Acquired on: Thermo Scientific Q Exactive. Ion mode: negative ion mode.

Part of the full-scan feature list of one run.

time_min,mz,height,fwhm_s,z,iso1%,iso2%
13.14,359.015,4.5e4,13,-,-,-
13.14,280.957,4.4e4,34,-,-,-
13.22,298.022,7.7e4,27,-,-,-
13.22,216.901,5.3e4,60,-,-,-
13.22,186.052,5.1e4,9,-,-,-
13.24,118.010,3.2e5,4,-,-,-
13.24,135.045,2.5e5,163,-,-,-
13.24,88.040,1.1e5,13,-,-,-
13.24,358.043,9.0e4,27,-,-,-
13.24,222.036,8.0e4,29,-,-,-
13.24,282.057,7.0e4,24,-,-,-
13.27,145.050,3.3e5,10,-,-,-
13.27,202.026,2.4e5,72,-,-,-
13.27,201.071,1.9e5,17,-,-,-
13.27,174.008,1.9e5,27,-,-,-
13.27,250.981,1.4e5,40,-,-,-
13.27,281.073,1.2e5,22,-,-,-
13.27,202.029,1.2e5,70,-,-,-
13.27,476.117,1.1e5,17,-,-,-
13.27,356.171,7.2e4,36,-,-,-
13.27,123.857,5.1e4,10,-,-,-
13.27,237.950,5.0e4,54,-,-,-
13.27,357.059,4.9e4,23,-,-,-
13.27,275.065,4.7e4,16,-,-,-
13.29,275.056,2.4e5,19,-,-,-
13.29,335.077,2.1e5,17,-,-,-
13.29,394.114,1.7e5,14,-,-,-
13.29,176.009,1.5e5,22,-,-,-
13.29,400.131,1.3e5,16,-,-,-
13.29,260.062,1.1e5,23,-,-,-
13.29,158.043,1.1e5,27,-,-,-
13.29,398.123,1.1e5,23,-,-,-
13.29,319.099,1.0e5,20,-,-,-
13.29,341.094,9.1e4,21,-,-,-
13.29,417.080,9.1e4,23,-,-,-
13.29,535.154,8.4e4,11,-,-,-
13.29,123.946,7.5e4,10,-,-,-
13.29,302.119,7.3e4,20,-,-,-
13.29,256.086,7.2e4,24,-,-,-
13.29,416.096,6.9e4,19,-,-,-
13.29,114.934,6.9e4,65,-,-,-
13.29,293.028,5.7e4,24,-,-,-
13.29,125.945,5.7e4,29,-,-,-
13.29,178.006,5.5e4,19,-,-,-
13.29,378.136,4.3e4,14,-,-,-
13.31,276.040,4.3e5,23,1,10,-
13.31,216.019,3.3e5,24,1,8,-
13.31,149.944,2.4e5,111,-,-,-
13.31,303.131,1.6e5,17,-,-,-
13.31,293.016,1.4e5,21,-,-,-
13.31,171.957,9.5e4,49,-,-,-
13.31,171.066,7.7e4,41,-,-,-
13.31,224.803,7.2e4,72,-,-,-
13.31,145.062,6.3e4,26,-,-,-
13.31,425.123,6.2e4,20,-,-,-
13.31,287.103,5.1e4,9,-,-,-
13.31,286.042,5.1e4,21,-,-,-
13.31,314.945,4.5e4,63,-,-,-
13.34,146.908,2.3e5,114,-,-,-
13.34,237.109,1.3e5,14,-,-,-
13.34,376.110,1.1e5,19,-,-,-
13.34,317.129,7.6e4,20,-,-,-
13.34,130.060,5.3e4,99,-,-,-
13.34,136.863,4.9e4,19,-,-,-
13.34,159.066,4.3e4,91,-,-,-
13.36,77.015,2.2e5,22,-,-,-
13.36,304.052,1.5e5,19,-,-,-
13.36,190.037,1.3e5,29,-,-,-
13.36,143.071,1.3e5,139,-,-,-
13.36,140.964,1.0e5,48,-,-,-
13.36,214.039,9.4e4,24,-,-,-
13.36,249.016,9.0e4,14,-,-,-
13.36,316.052,8.4e4,21,-,-,-
13.36,216.901,7.1e4,29,-,-,-
13.36,125.855,6.1e4,17,-,-,-
13.36,202.033,5.9e4,27,-,-,-
13.36,335.062,4.7e4,21,-,-,-
13.36,196.028,4.5e4,21,-,-,-
13.38,111.020,3.6e5,103,-,-,-
13.38,203.023,2.9e5,70,-,-,-
13.38,305.079,2.3e5,14,-,-,-
13.38,385.131,1.6e5,16,-,-,-
13.38,338.004,1.6e5,13,-,-,-
13.38,285.120,1.3e5,10,-,-,-
13.38,350.122,1.3e5,13,-,-,-
13.38,246.041,1.2e5,17,-,-,-
13.38,157.087,1.0e5,156,-,-,-
13.38,234.976,8.7e4,79,-,-,-
13.38,349.119,6.2e4,10,-,-,-
13.38,441.193,5.3e4,13,-,-,-
13.38,221.800,5.3e4,23,-,-,-
13.38,440.102,4.8e4,10,-,-,-
13.38,100.040,4.5e4,16,-,-,-
13.38,74.988,4.3e4,41,-,-,-
13.41,212.834,3.6e5,26,-,-,-
13.41,214.833,3.1e5,26,-,-,-
13.41,103.957,1.5e5,123,-,-,-
13.41,220.996,1.4e5,62,-,-,-
13.41,162.068,1.2e5,10,-,-,-
13.41,369.993,8.6e4,23,-,-,-
13.41,175.995,6.6e4,72,-,-,-
13.41,125.854,5.8e4,30,-,-,-
13.46,216.830,9.6e4,24,-,-,-
13.48,215.837,4.7e5,90,-,-,-
13.48,77.015,2.2e5,7,-,-,-
13.48,217.836,2.2e5,88,-,-,-
13.48,232.924,9.3e4,58,-,-,-
13.48,221.030,8.9e4,36,-,-,-
13.48,116.035,7.8e4,73,-,-,-
13.50,203.869,1.8e5,80,-,-,-
13.50,160.025,1.3e5,7,-,-,-
13.50,247.990,1.1e5,43,-,-,-
13.50,224.165,8.4e4,92,-,-,-
13.50,236.879,5.6e4,51,-,-,-
13.50,147.030,5.5e4,16,-,-,-
13.50,182.009,4.9e4,6,-,-,-
13.50,127.040,4.7e4,146,-,-,-
13.50,238.877,4.6e4,56,-,-,-
13.50,332.111,4.4e4,6,-,-,-
13.53,154.947,3.8e5,77,-,-,-
13.53,195.088,3.7e5,9,-,-,-
13.53,199.055,7.5e4,10,-,-,-
13.53,216.036,5.6e4,11,-,-,-
13.53,190.003,4.3e4,13,-,-,-
13.55,196.994,4.0e5,68,-,-,-
13.55,232.979,1.5e5,71,-,-,-
13.55,232.014,1.0e5,13,-,-,-
13.55,117.056,7.4e4,138,-,-,-
13.55,156.028,6.9e4,11,-,-,-
13.55,472.207,6.0e4,18,-,-,-
13.55,252.978,4.7e4,44,-,-,-
13.57,334.177,1.6e5,13,1,20,-
13.57,127.051,7.8e4,11,-,-,-
13.57,174.954,5.9e4,75,-,-,-
13.57,286.102,4.6e4,9,-,-,-
13.62,272.108,3.2e5,13,-,-,-
13.62,104.069,1.3e5,6,-,-,-
13.62,74.004,8.2e4,13,-,-,-
13.65,104.001,1.9e5,14,-,-,-
13.65,242.097,1.9e5,18,-,-,-
13.65,128.035,1.8e5,16,-,-,-
13.65,102.056,1.7e5,13,-,-,-
13.65,116.888,1.2e5,9,-,-,-
13.65,194.818,1.1e5,10,-,-,-
13.65,279.000,9.3e4,33,-,-,-
13.65,105.955,6.1e4,83,-,-,-
13.65,168.027,4.3e4,9,-,-,-
13.67,245.075,3.9e5,14,-,-,-
13.67,320.047,3.1e5,40,-,-,-
13.67,290.119,3.1e5,14,-,-,-
13.67,98.025,1.5e5,146,-,-,-
13.67,355.978,8.6e4,30,-,-,-
13.67,261.040,7.6e4,16,-,-,-
13.67,74.045,7.3e4,20,-,-,-
13.67,321.061,5.6e4,16,-,-,-
13.69,189.013,2.6e5,14,-,-,-
13.69,193.911,9.5e4,30,-,-,-
13.69,144.028,6.9e4,16,-,-,-
13.69,161.994,5.0e4,13,-,-,-
13.72,231.060,4.0e5,14,1,6,-
13.72,77.015,2.2e5,20,-,-,-
13.72,262.024,2.1e5,14,-,-,-
13.72,462.114,1.6e5,6,-,-,-
13.72,285.001,1.5e5,17,-,-,-
13.72,141.070,9.2e4,20,-,-,-
13.72,141.960,8.9e4,13,-,-,-
13.72,105.032,7.3e4,14,-,-,-
13.72,197.567,6.4e4,7,-,-,-
13.72,307.046,5.1e4,13,-,-,-
13.72,75.029,4.8e4,44,-,-,-
13.74,237.953,4.2e5,17,-,-,-
13.74,186.038,3.2e5,14,-,-,-
13.74,202.003,1.7e5,16,-,-,-
13.74,100.933,1.7e5,23,-,-,-
13.74,116.969,1.6e5,9,-,-,-
13.74,194.992,1.6e5,18,-,-,-
13.74,458.191,1.2e5,11,-,-,-
13.74,316.116,1.1e5,7,-,-,-
13.74,100.926,9.4e4,27,-,-,-
13.74,415.141,9.1e4,17,-,-,-
13.74,97.931,6.0e4,17,-,-,-
13.74,186.026,5.8e4,14,-,-,-
13.76,194.993,2.1e5,17,-,-,-
13.76,85.999,1.0e5,104,-,-,-
13.76,134.945,9.7e4,23,-,-,-
13.79,234.958,1.4e5,17,-,-,-
13.79,247.025,6.7e4,11,-,-,-
13.79,216.901,6.1e4,35,-,-,-
13.79,214.048,6.1e4,6,-,-,-
13.79,253.042,4.3e4,11,-,-,-
13.81,132.923,1.6e5,17,-,-,-
13.81,159.992,1.1e5,14,-,-,-
13.81,159.023,8.1e4,36,-,-,-
13.81,471.084,8.0e4,10,-,-,-
13.81,389.126,6.9e4,17,-,-,-
13.81,290.894,6.5e4,14,-,-,-
13.81,248.973,6.3e4,138,-,-,-
13.81,344.027,6.1e4,13,-,-,-
13.81,246.047,6.0e4,16,-,-,-
13.81,284.006,5.8e4,13,-,-,-
13.81,174.934,5.7e4,13,-,-,-
13.84,196.902,4.1e5,20,-,-,-
13.84,314.930,3.8e5,16,-,-,-
13.84,350.860,1.4e5,11,-,-,-
13.84,274.880,1.3e5,13,-,-,-
13.84,270.888,1.1e5,18,-,-,-
13.84,356.977,6.7e4,16,-,-,-
13.84,238.949,6.4e4,18,-,-,-
13.86,161.913,3.3e5,13,-,-,-
13.86,143.915,3.2e5,13,-,-,-
13.86,218.942,2.8e5,17,-,-,-
13.86,196.904,2.8e5,17,-,-,-
13.86,176.895,1.7e5,16,-,-,-
13.86,223.984,1.4e5,4,-,-,-
13.86,112.937,4.5e4,11,-,-,-
13.88,138.890,9.6e4,20,-,-,-
13.88,178.844,6.3e4,13,-,-,-
13.88,299.970,6.3e4,6,-,-,-
13.88,352.823,5.6e4,7,-,-,-
13.88,74.988,5.4e4,64,-,-,-
13.88,336.878,4.7e4,8,-,-,-
13.88,296.829,4.5e4,4,-,-,-
13.91,330.841,4.5e5,7,-,-,-
13.91,132.900,4.2e5,20,-,-,-
13.91,254.949,3.8e5,8,-,-,-
13.91,292.895,3.6e5,7,-,-,-
13.91,198.881,2.4e5,8,-,-,-
13.91,178.963,2.4e5,8,-,-,-
13.91,118.942,1.9e5,10,-,-,-
13.91,336.858,1.8e5,7,-,-,-
13.91,274.862,1.5e5,6,-,-,-
13.91,156.926,1.5e5,7,-,-,-
13.91,178.950,1.4e5,8,-,-,-
13.91,198.883,1.4e5,8,-,-,-
13.91,218.905,1.2e5,8,-,-,-
13.91,314.864,1.1e5,7,-,-,-
13.91,450.790,8.8e4,7,-,-,-
13.91,114.019,8.8e4,147,-,-,-
13.91,171.910,8.0e4,8,-,-,-
13.91,232.874,7.1e4,7,-,-,-
13.91,112.040,6.2e4,140,-,-,-
13.91,187.905,5.3e4,7,-,-,-
13.91,207.865,4.8e4,55,-,-,-
13.91,134.025,4.7e4,28,-,-,-
13.91,152.917,4.5e4,10,-,-,-
13.91,318.149,4.5e4,13,-,-,-
13.91,144.915,4.4e4,10,-,-,-
13.93,254.894,4.3e5,6,-,-,-
13.93,79.957,3.7e5,8,-,-,-
13.93,314.877,2.6e5,8,-,-,-
13.93,88.988,2.5e5,11,-,-,-
13.93,236.883,2.3e5,6,-,-,-
13.93,176.917,2.3e5,6,-,-,-
13.93,97.964,2.3e5,8,-,-,-
13.93,180.882,1.9e5,6,-,-,-
13.93,103.040,1.4e5,72,-,-,-
13.93,98.924,1.1e5,7,-,-,-
13.93,177.888,1.0e5,6,-,-,-
13.93,94.972,8.6e4,73,-,-,-
13.93,198.919,7.9e4,6,-,-,-
13.93,332.837,7.3e4,6,-,-,-
13.93,198.927,6.0e4,6,-,-,-
13.93,251.867,5.1e4,6,-,-,-
13.93,272.904,4.3e4,6,-,-,-
13.95,98.987,9.9e4,6,-,-,-
13.95,227.830,7.9e4,8,-,-,-
13.98,129.056,4.4e5,298,-,-,-
13.98,92.975,2.2e5,100,-,-,-
13.98,320.827,1.6e5,4,-,-,-
13.98,317.828,1.3e5,4,-,-,-
13.98,96.971,9.9e4,4,-,-,-
13.98,322.829,6.4e4,4,-,-,-
13.98,96.930,5.4e4,10,-,-,-
13.98,141.071,4.7e4,13,-,-,-
13.98,350.172,4.5e4,13,-,-,-
13.98,75.029,4.5e4,13,-,-,-
13.98,159.893,4.5e4,6,-,-,-
14.00,196.902,4.4e5,6,-,-,-
14.00,273.883,3.3e5,4,-,-,-
14.00,218.942,3.2e5,4,-,-,-
14.00,314.930,3.0e5,4,-,-,-
14.00,133.014,2.6e5,10,-,-,-
14.00,237.953,2.4e5,6,-,-,-
14.00,196.904,2.0e5,6,-,-,-
14.00,240.871,1.8e5,9,-,-,-
14.00,166.014,1.6e5,34,-,-,-
14.00,274.879,1.6e5,4,-,-,-
14.00,205.867,1.5e5,80,-,-,-
14.00,134.845,1.0e5,17,-,-,-
14.02,134.916,1.3e5,7,-,-,-
14.02,114.897,5.4e4,79,-,-,-
14.05,194.937,2.9e5,9,-,-,-
14.05,204.986,2.4e5,10,-,-,-
14.05,162.893,1.9e5,16,-,-,-
14.05,159.893,1.3e5,14,-,-,-
14.05,156.895,1.0e5,11,-,-,-
14.05,159.023,8.1e4,18,-,-,-
14.05,164.895,7.7e4,16,-,-,-
14.05,106.041,6.5e4,21,-,-,-
14.05,275.065,5.3e4,10,-,-,-
14.07,298.114,2.9e5,7,-,-,-
14.07,87.009,1.9e5,68,-,-,-
14.07,286.177,1.7e5,13,-,-,-
14.07,261.049,1.6e5,9,-,-,-
14.07,247.033,1.6e5,7,-,-,-
14.07,160.892,1.2e5,17,-,-,-
14.07,219.002,1.1e5,7,-,-,-
14.07,278.981,9.1e4,7,-,-,-
14.07,161.894,8.0e4,11,-,-,-
14.07,203.991,7.0e4,29,-,-,-
14.07,158.893,6.1e4,14,-,-,-
14.07,204.904,5.6e4,17,-,-,-
14.07,242.052,5.1e4,6,-,-,-
14.07,202.903,4.9e4,16,-,-,-
14.07,112.999,4.4e4,135,-,-,-
14.09,161.045,2.9e5,9,-,-,-
14.09,330.870,1.4e5,14,-,-,-
14.09,232.893,1.0e5,11,-,-,-
14.09,337.054,8.9e4,6,-,-,-
14.09,215.033,6.4e4,9,-,-,-
14.09,125.024,5.6e4,14,-,-,-
14.09,110.036,4.4e4,48,-,-,-
14.12,216.028,3.2e5,17,-,-,-
14.12,254.890,1.3e5,14,-,-,-
14.12,118.927,1.2e5,20,-,-,-
14.12,115.939,9.1e4,85,-,-,-
14.12,272.969,8.7e4,21,-,-,-
14.12,155.065,8.4e4,9,-,-,-
14.12,277.033,6.7e4,8,-,-,-
14.12,396.838,6.4e4,14,-,-,-
14.12,239.968,6.0e4,14,-,-,-
14.12,139.975,5.9e4,23,-,-,-
14.12,336.817,5.7e4,23,-,-,-
14.12,375.010,4.9e4,6,-,-,-
14.12,324.133,4.6e4,11,-,-,-
14.12,292.827,4.4e4,17,-,-,-
14.14,236.861,4.5e5,17,-,-,-
14.14,198.897,1.5e5,14,-,-,-
14.14,116.959,1.4e5,30,-,-,-
14.14,299.002,1.2e5,14,-,-,-
14.14,412.957,1.0e5,14,-,-,-
14.14,172.001,8.7e4,14,-,-,-
14.14,434.794,6.9e4,14,-,-,-
14.14,216.994,6.3e4,23,-,-,-
14.14,157.930,5.5e4,20,-,-,-
14.14,494.834,5.1e4,7,-,-,-
14.16,159.939,2.2e5,10,-,-,-
14.16,334.838,2.2e5,17,-,-,-
14.16,143.970,1.4e5,14,-,-,-
14.16,396.857,7.2e4,14,-,-,-
14.16,104.001,5.2e4,34,-,-,-
14.16,648.854,5.2e4,7,-,-,-
14.16,337.945,5.2e4,11,-,-,-
14.16,299.989,4.4e4,13,-,-,-
14.19,450.921,4.4e5,9,1,9,26
14.19,212.957,4.3e5,11,-,-,-
14.19,132.946,3.2e5,16,-,-,-
14.19,256.947,3.0e5,13,-,-,-
14.19,350.869,2.7e5,13,-,-,-
14.19,314.980,2.6e5,16,-,-,-
14.19,490.856,2.4e5,10,1,10,42
14.19,296.882,2.4e5,13,-,-,-
14.19,452.901,2.2e5,10,-,-,-
14.19,394.859,2.2e5,13,-,-,-
14.19,354.924,1.9e5,11,-,-,-
14.19,374.949,1.9e5,14,-,-,-
14.19,506.887,1.4e5,10,-,-,-
14.19,492.835,1.4e5,11,-,-,-
14.19,550.877,1.3e5,7,-,-,-
14.19,588.833,1.1e5,9,-,-,-
14.19,407.089,1.0e5,13,-,-,-
14.19,134.943,9.4e4,17,-,-,-
14.19,160.968,8.4e4,17,-,-,-
14.19,238.859,8.2e4,18,-,-,-
14.19,116.978,8.0e4,16,-,-,-
14.19,388.911,7.9e4,11,-,-,-
14.19,448.846,7.8e4,11,-,-,-
14.19,159.965,7.6e4,29,-,-,-
14.19,336.836,7.0e4,14,-,-,-
14.19,548.898,6.7e4,9,-,-,-
14.19,454.898,6.5e4,10,-,-,-
14.19,336.971,6.5e4,11,-,-,-
14.19,160.937,6.3e4,10,-,-,-
14.19,196.072,5.6e4,38,-,-,-
14.19,494.815,5.4e4,13,-,-,-
14.19,549.102,5.2e4,9,-,-,-
14.19,370.946,4.9e4,14,-,-,-
14.19,686.811,4.7e4,6,-,-,-
14.19,508.885,4.7e4,6,-,-,-
14.19,173.955,4.5e4,14,-,-,-
14.19,590.831,4.4e4,7,-,-,-
14.21,511.146,3.1e5,10,-,-,-
14.21,192.957,2.8e5,23,-,-,-
14.21,451.126,2.8e5,11,-,-,-
14.21,412.167,1.8e5,10,-,-,-
14.21,229.093,1.3e5,10,-,-,-
14.21,290.934,1.2e5,16,-,-,-
14.21,458.191,1.2e5,13,-,-,-
14.21,609.124,1.2e5,9,-,-,-
14.21,432.815,1.1e5,13,-,-,-
